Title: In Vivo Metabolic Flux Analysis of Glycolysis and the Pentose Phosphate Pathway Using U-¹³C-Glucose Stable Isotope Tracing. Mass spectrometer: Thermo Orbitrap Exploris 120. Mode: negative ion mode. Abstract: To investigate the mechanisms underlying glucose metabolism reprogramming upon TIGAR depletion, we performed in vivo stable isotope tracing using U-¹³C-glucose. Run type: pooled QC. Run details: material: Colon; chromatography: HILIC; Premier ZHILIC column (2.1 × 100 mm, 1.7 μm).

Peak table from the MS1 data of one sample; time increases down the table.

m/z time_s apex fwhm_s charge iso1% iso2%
122.9757 151 9.0e4 5 - - -
100.9336 151 4.2e4 3 - - -
137.8918 151 4.0e4 9 - - -
132.9002 151 5.1e4 10 - - -
101.0608 151 4.4e4 3 - - -
119.9470 151 3.5e4 3 - - -
114.9492 151 2.5e4 5 - - -
111.0200 152 1.2e5 5 - - -
99.9258 152 6.2e4 1 - - -
78.9188 152 6.0e4 4 - - -
114.9341 152 5.1e4 5 - - -
126.9050 152 4.0e4 8 - - -
113.0244 152 2.2e4 5 - - -
116.0354 152 1.9e4 34 - - -
116.0717 153 7.1e4 5 - - -
137.0244 153 4.3e4 3 - - -
93.0345 153 2.3e4 4 - - -
101.0244 153 8.1e4 3 - - -
158.9390 154 1.7e5 8 - - -
151.0401 154 6.9e4 3 1 8 -
119.9470 154 6.8e4 3 - - -
107.0502 154 5.3e4 3 1 8 -
98.9490 154 5.0e4 3 - - -
118.9269 154 3.2e4 7 - - -
158.0822 154 2.6e4 4 - - -
92.9280 154 2.4e4 5 - - -
124.0073 154 1.9e4 3 - - -
117.9287 155 1.2e5 7 - - -
114.9493 155 2.7e4 4 - - -
131.0349 155 2.3e4 5 - - -
121.9440 155 2.6e4 6 - - -
136.8916 156 2.5e5 2 - - -
144.8664 156 3.9e4 6 - - -
130.0510 157 2.4e5 3 - - -
100.9336 157 1.4e5 3 - - -
99.9258 157 1.4e5 12 - - -
146.9830 157 6.2e4 5 - - -
133.0394 157 5.7e4 8 - - -
156.0190 157 5.6e4 4 - - -
148.9911 157 2.7e4 8 - - -
148.9800 157 2.7e4 5 - - -
115.0208 157 1.9e5 5 - - -
112.0153 157 1.8e5 8 - - -
134.0108 157 1.7e5 8 - - -
79.0176 157 1.5e5 6 - - -
82.0284 157 9.7e4 6 - - -
134.0346 157 8.1e4 6 - - -
72.9931 157 8.0e4 4 - - -
122.0234 157 6.9e4 6 - - -
133.0268 157 6.6e4 6 - - -
119.0364 157 6.5e4 8 - - -
137.0105 157 5.6e4 8 - - -
95.0364 157 4.6e4 3 - - -
106.0173 157 3.7e4 4 - - -
82.0171 157 3.1e4 7 - - -
83.0124 157 2.4e4 7 - - -
115.9207 158 1.1e5 3 - - -
126.0309 158 1.0e5 24 - - -
146.9873 158 4.9e4 5 - - -
130.0285 158 4.7e4 5 - - -
158.0347 158 4.0e4 6 - - -
150.0183 158 3.9e4 5 - - -
146.0245 158 3.8e4 8 - - -
148.0142 158 2.0e4 5 - - -
108.0315 158 1.7e5 7 - - -
147.0186 158 1.3e5 7 - - -
106.0285 158 1.1e5 6 - - -
114.0245 158 6.9e4 4 - - -
134.0234 158 6.4e4 5 - - -
107.0125 158 5.9e4 8 - - -
111.0313 158 4.0e4 7 - - -
148.0264 158 3.8e4 4 - - -
142.0160 158 3.7e4 6 - - -
159.0423 158 3.5e4 6 - - -
138.0295 158 3.5e4 4 - - -
147.0425 158 2.9e4 5 - - -
144.0315 159 2.4e5 8 - - -
134.0472 159 2.1e5 9 - - -
136.0264 159 2.1e5 7 - - -
123.0186 159 1.4e5 8 - - -
112.9993 159 1.3e5 6 - - -
107.0237 159 1.1e5 8 - - -
92.0255 159 1.0e5 7 - - -
149.0343 159 7.8e4 7 - - -
131.0238 159 6.6e4 5 - - -
145.0393 159 6.6e4 7 - - -
145.1233 159 4.4e4 4 - - -
123.0313 159 4.3e4 5 - - -
94.0159 159 4.1e4 5 - - -
148.0502 159 4.0e4 8 - - -
98.0249 159 3.6e4 11 - - -
148.0392 159 2.3e4 5 - - -
92.0128 159 1.8e5 7 - - -
103.0176 159 8.3e4 6 - - -
85.0295 159 1.7e5 6 - - -
111.0200 159 1.4e5 8 - - -
122.9757 159 9.3e4 13 - - -
122.0347 159 9.1e4 5 - - -
157.0394 159 5.8e4 9 - - -
124.0073 159 3.2e4 5 - - -
